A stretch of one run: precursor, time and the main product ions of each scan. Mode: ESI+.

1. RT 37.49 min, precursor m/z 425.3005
m/z (Th)	I(rel)
165.070	29
175.120	84
203.112	347
204.106	38
205.117	23
221.116	22
233.154	56
243.068	28
257.097	276
313.157	193
368.261	33
369.248	1000
397.285	36
407.288	45

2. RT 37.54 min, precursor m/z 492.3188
m/z (Th)	I(rel)
205.187	54
254.314	24
419.250	26
435.300	91
436.221	340
437.263	58
474.445	202
475.306	1000

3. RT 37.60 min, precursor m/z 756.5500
m/z (Th)	I(rel)
184.004	1000
572.487	69
573.485	65
695.480	35
696.499	435
697.466	453

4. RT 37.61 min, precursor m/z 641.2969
m/z (Th)	I(rel)
249.197	35
267.231	631
339.994	204
420.198	21
528.289	37
583.369	54
584.356	409
585.360	205
624.213	1000
624.938	26

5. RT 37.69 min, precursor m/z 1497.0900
m/z (Th)	I(rel)
703.579	37
706.535	24
707.608	22
732.583	837
733.558	792
746.668	103
747.645	114
764.568	768
765.581	1000
778.686	140
779.618	90
790.644	46
791.744	78
794.600	32
915.643	60
916.638	92
948.657	34
977.705	46
1438.148	84

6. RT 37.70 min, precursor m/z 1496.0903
m/z (Th)	I(rel)
706.604	20
732.569	782
733.488	21
746.655	97
764.577	1000
765.379	21
778.576	104
790.690	61
915.664	59
947.690	48
1437.138	65

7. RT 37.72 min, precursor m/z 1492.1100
m/z (Th)	I(rel)
732.570	718
733.589	828
734.574	459
746.591	92
747.592	138
748.653	77
758.577	557
759.595	1000
760.595	823
772.721	88
773.591	124
774.615	101
915.649	35
916.710	54
917.770	26
942.713	38
943.745	47
1433.172	83

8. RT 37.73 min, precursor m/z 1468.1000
m/z (Th)	I(rel)
703.663	147
704.659	86
706.580	21
707.604	39
708.693	40
732.572	306
733.605	760
734.610	1000
735.607	766
736.611	243
746.704	44
747.687	129
748.684	139
749.658	145
750.665	33
760.715	29
761.672	54
762.644	31
764.647	139
765.643	134
778.777	35
916.866	28
917.669	54
918.734	87
919.811	33
947.651	96
948.682	148
1409.067	71

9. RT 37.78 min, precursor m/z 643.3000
m/z (Th)	I(rel)
249.239	20
267.238	360
268.225	157
269.240	118
339.983	58
341.028	48
341.981	107
586.433	30
587.477	27
626.199	1000

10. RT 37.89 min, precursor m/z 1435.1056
m/z (Th)	I(rel)
703.593	572
717.677	26
732.569	725
746.593	91
886.756	25
915.636	1000
916.627	21

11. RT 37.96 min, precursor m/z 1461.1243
m/z (Th)	I(rel)
685.672	23
703.564	570
717.639	24
728.510	42
729.618	205
732.567	182
746.652	26
755.553	35
758.562	763
772.668	83
861.759	23
915.640	237
940.786	26
941.646	1000
1402.035	27

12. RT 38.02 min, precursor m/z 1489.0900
m/z (Th)	I(rel)
706.538	700
707.534	612
720.612	113
721.534	105
730.597	41
732.533	144
733.639	125
746.560	21
755.618	33
756.561	164
757.558	185
758.609	33
759.591	29
771.694	21
782.577	833
783.593	1000
784.552	25
796.644	107
797.592	131
868.758	22
889.643	31
890.648	37
965.710	26
966.700	37
1430.116	102

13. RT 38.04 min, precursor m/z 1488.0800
m/z (Th)	I(rel)
705.754	22
706.569	727
720.579	112
730.667	40
732.600	135
746.662	27
755.537	37
756.592	168
758.554	58
770.644	21
782.588	1000
783.603	43
784.699	27
796.616	126
889.744	45
941.672	23
942.753	22
965.632	58
967.643	31
1429.147	66

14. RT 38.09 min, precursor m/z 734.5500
m/z (Th)	I(rel)
184.011	1000
185.002	309
185.998	131

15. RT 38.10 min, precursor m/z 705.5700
m/z (Th)	I(rel)
184.069	1000
185.109	328
186.092	94
687.655	170

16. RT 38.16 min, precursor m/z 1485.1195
m/z (Th)	I(rel)
703.576	497
717.632	28
732.600	29
733.638	25
752.652	31
753.652	24
782.592	789
783.683	24
796.667	85
885.766	21
965.635	1000
966.408	40

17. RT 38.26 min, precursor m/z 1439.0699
m/z (Th)	I(rel)
706.541	914
707.531	961
708.478	26
720.624	142
721.620	107
732.573	1000
733.557	997
734.467	39
746.589	112
747.567	157
889.618	62
890.690	50
915.690	59
916.677	81
1380.134	97

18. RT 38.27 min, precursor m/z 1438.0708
m/z (Th)	I(rel)
706.553	899
720.580	158
732.571	1000
733.694	25
746.589	139
889.686	45
915.622	70
917.645	22
1379.077	54

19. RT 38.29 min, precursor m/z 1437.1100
m/z (Th)	I(rel)
678.621	142
679.551	52
686.541	28
703.735	399
704.624	630
705.574	417
706.508	89
717.946	29
718.754	55
730.669	59
732.571	674
733.642	731
734.610	385
745.662	22
746.778	75
747.548	92
759.562	27
772.603	39
887.660	48
888.693	21
890.775	46
915.643	430
916.638	1000
917.738	467
918.460	25
941.749	54
1378.189	68
1419.280	25

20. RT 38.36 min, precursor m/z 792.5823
m/z (Th)	I(rel)
184.005	1000
184.901	42
605.585	32
606.599	36
607.584	227
649.520	29
650.578	55
651.561	411
733.583	21

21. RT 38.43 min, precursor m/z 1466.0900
m/z (Th)	I(rel)
706.549	22
707.660	36
708.666	25
732.600	522
733.571	1000
734.574	586
746.626	61
747.635	144
748.710	96
758.715	22
759.667	45
760.704	39
915.655	26
916.741	45
917.725	41
1407.026	55

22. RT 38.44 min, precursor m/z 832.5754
m/z (Th)	I(rel)
184.023	1000
184.831	28
522.420	24
550.364	24
647.596	21
648.622	35
649.608	25
772.539	229
773.539	160

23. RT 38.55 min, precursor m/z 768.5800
m/z (Th)	I(rel)
184.000	1000
185.006	263
186.003	88
625.492	49
626.613	37
627.563	331
709.599	23
750.503	23
751.484	38

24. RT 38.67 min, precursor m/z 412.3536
m/z (Th)	I(rel)
165.104	24
217.133	22
227.105	21
234.250	27
243.174	34
244.143	90
245.094	28
254.302	65
278.281	29
283.145	492
288.186	24
300.314	75
307.109	22
323.391	20
339.219	869
340.106	22
354.278	24
356.337	84
357.341	77
368.278	23
369.270	26
370.121	83
385.416	34
394.401	748
395.428	1000

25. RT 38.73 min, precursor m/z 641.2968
m/z (Th)	I(rel)
249.315	24
267.230	591
339.965	185
585.468	22
624.208	1000

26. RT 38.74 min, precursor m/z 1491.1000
m/z (Th)	I(rel)
732.619	1000
733.589	841
734.213	29
746.706	152
747.698	118
758.617	963
759.620	928
760.238	46
772.655	127
773.719	157
784.690	20
915.635	50
916.728	54
941.702	49
942.729	44
1432.198	110

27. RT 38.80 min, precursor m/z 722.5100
m/z (Th)	I(rel)
184.008	68
185.025	22
359.237	305
361.268	48
362.241	179
364.248	1000
598.521	33
704.540	181

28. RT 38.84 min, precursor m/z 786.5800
m/z (Th)	I(rel)
184.072	1000
185.076	202
186.076	114
645.480	23

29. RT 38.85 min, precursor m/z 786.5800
m/z (Th)	I(rel)
184.032	1000
185.027	244
186.011	114
645.525	110
727.514	35
743.506	129

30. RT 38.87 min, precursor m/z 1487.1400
m/z (Th)	I(rel)
703.727	28
704.631	44
705.642	653
719.735	34
782.616	1000
783.587	82
784.589	48
796.610	107
885.694	22
906.626	20
965.676	973
966.726	45
967.685	74
1428.176	25

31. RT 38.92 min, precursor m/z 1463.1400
m/z (Th)	I(rel)
704.627	27
705.618	628
719.669	27
758.578	1000
759.632	61
772.589	95
888.755	28
941.642	837
942.671	43
943.790	33

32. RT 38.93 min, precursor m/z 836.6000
m/z (Th)	I(rel)
184.000	1000
184.990	202
185.985	52
651.566	441
818.665	21

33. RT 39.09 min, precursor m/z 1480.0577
m/z (Th)	I(rel)
714.673	22
720.711	502
721.623	887
722.607	473
732.802	39
733.773	23
734.746	239
735.685	174
736.739	91
746.734	42
747.694	135
748.739	43
758.641	553
759.686	1000
760.718	634
761.805	25
762.766	23
772.707	64
773.674	144
774.630	60
845.750	20
846.878	24
884.071	23
904.718	67
905.798	40
943.697	43
1409.824	22
1421.296	131

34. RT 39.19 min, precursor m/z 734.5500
m/z (Th)	I(rel)
184.018	1000
185.005	313
186.024	126
350.234	55

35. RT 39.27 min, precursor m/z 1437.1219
m/z (Th)	I(rel)
704.660	28
705.640	700
719.656	39
732.582	993
733.598	29
746.624	97
915.642	1000
916.720	24

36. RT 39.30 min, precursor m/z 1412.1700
m/z (Th)	I(rel)
705.615	507
706.615	1000
707.602	538
720.614	61
721.654	33
888.693	163
889.673	501
890.660	463

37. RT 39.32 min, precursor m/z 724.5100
m/z (Th)	I(rel)
267.229	23
359.233	160
360.227	325
361.226	234
364.239	713
365.231	1000
366.232	572
583.492	51
668.343	78
706.514	337

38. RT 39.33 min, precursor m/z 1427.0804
m/z (Th)	I(rel)
478.522	27
705.843	103
706.682	432
707.724	341
720.608	222
721.615	1000
722.630	223
734.696	65
735.622	99
792.688	26
824.639	94
825.641	25
831.791	26
846.626	30
876.672	36
888.715	42
889.628	57
890.829	37
903.578	294
904.631	579
905.658	404
906.389	41
1365.746	55
1368.060	84

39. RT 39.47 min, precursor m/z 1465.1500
m/z (Th)	I(rel)
705.601	285
706.602	646
707.582	415
720.696	54
721.651	35
732.575	302
733.576	277
746.625	39
747.581	56
758.596	589
759.582	1000
760.579	517
772.656	61
773.609	107
774.636	46
889.659	32
890.735	24
941.648	248
942.696	741
943.657	561
1406.239	62

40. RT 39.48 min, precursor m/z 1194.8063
m/z (Th)	I(rel)
563.264	146
619.374	186
675.411	351
729.288	593
731.473	517
785.302	1000
786.353	25
787.551	95
841.361	899
843.597	94
897.429	472
898.150	24
899.625	110
953.488	168

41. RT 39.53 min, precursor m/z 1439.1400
m/z (Th)	I(rel)
705.606	424
706.616	845
707.620	620
720.072	27
720.704	66
721.689	76
732.573	683
733.597	1000
734.594	591
746.559	50
747.612	107
748.639	62
857.606	25
888.770	21
889.704	25
890.861	30
915.702	364
916.635	894
917.637	706
918.501	39
1380.068	84

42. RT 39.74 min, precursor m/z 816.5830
m/z (Th)	I(rel)
184.007	1000
184.873	32
506.401	37
550.354	171
631.586	276
675.562	240
756.507	21
757.511	27
798.666	23

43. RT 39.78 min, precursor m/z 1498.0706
m/z (Th)	I(rel)
690.588	124
705.890	96
706.554	447
707.630	463
708.696	244
714.711	177
716.607	193
732.599	529
740.567	485
754.678	110
758.566	429
766.601	1000
772.589	85
780.687	217
782.642	184
784.684	103
790.670	289
791.626	531
792.650	807
793.663	193
805.801	85
806.721	139
808.648	232
941.652	95
974.795	218
975.755	336
976.671	286
1439.054	149

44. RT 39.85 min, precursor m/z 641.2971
m/z (Th)	I(rel)
249.260	26
267.211	524
339.979	191
529.354	38
584.370	55
585.401	249
622.678	23
624.162	1000

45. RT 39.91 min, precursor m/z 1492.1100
m/z (Th)	I(rel)
706.567	57
707.583	78
708.688	34
732.574	531
733.605	791
734.611	447
746.611	182
747.694	106
748.619	58
758.600	523
759.607	1000
760.607	689
761.675	20
772.649	95
773.626	159
774.641	73
784.580	39
785.608	109
786.693	115
916.701	36
917.630	32
941.837	21
942.654	38
943.750	53
968.845	25
969.762	44
970.740	20
1433.171	113

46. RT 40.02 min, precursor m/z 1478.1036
m/z (Th)	I(rel)
720.575	827
732.577	379
734.676	131
746.636	423
758.613	1000
759.607	26
760.635	51
772.657	148
903.711	49
929.660	23
941.745	44
1419.102	104

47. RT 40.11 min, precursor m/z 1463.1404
m/z (Th)	I(rel)
705.602	145
706.554	508
720.628	75
732.540	1000
733.260	45
746.547	173
758.605	770
759.584	268
772.638	92
773.619	28
889.672	31
915.675	44
941.753	217
942.744	232
1405.226	62

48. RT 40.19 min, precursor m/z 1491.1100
m/z (Th)	I(rel)
706.601	96
707.649	92
732.580	822
733.579	756
734.242	22
746.616	130
747.600	117
758.584	861
759.611	1000
760.716	26
772.670	108
773.633	125
784.599	139
785.655	120
786.714	25
800.625	21
915.831	66
916.765	38
941.737	58
942.707	36
968.826	44
969.739	27
1432.185	102

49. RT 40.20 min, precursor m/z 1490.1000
m/z (Th)	I(rel)
705.730	34
706.600	127
720.669	20
732.601	828
746.675	128
758.595	1000
772.642	117
784.619	187
785.654	49
798.693	23
915.644	57
941.728	67
967.643	31
968.770	70
1431.174	59

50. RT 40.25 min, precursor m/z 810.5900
m/z (Th)	I(rel)
184.035	1000
185.020	147
186.020	33
528.285	25

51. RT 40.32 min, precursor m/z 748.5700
m/z (Th)	I(rel)
184.030	1000
185.010	304
186.015	113
359.241	195
361.255	35
364.252	108
385.267	35
388.261	142
390.280	777
607.544	23
730.541	150

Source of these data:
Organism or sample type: Homo sapiens
Acquired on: LTQ Orbitrap Velos
Preparation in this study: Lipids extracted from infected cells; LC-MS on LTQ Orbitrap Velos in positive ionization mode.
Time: 12 h post-infection
Treatment: mock infection
Dose: MOI 5
Strain: 2B4
Method: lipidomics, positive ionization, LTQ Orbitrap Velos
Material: cells
Title: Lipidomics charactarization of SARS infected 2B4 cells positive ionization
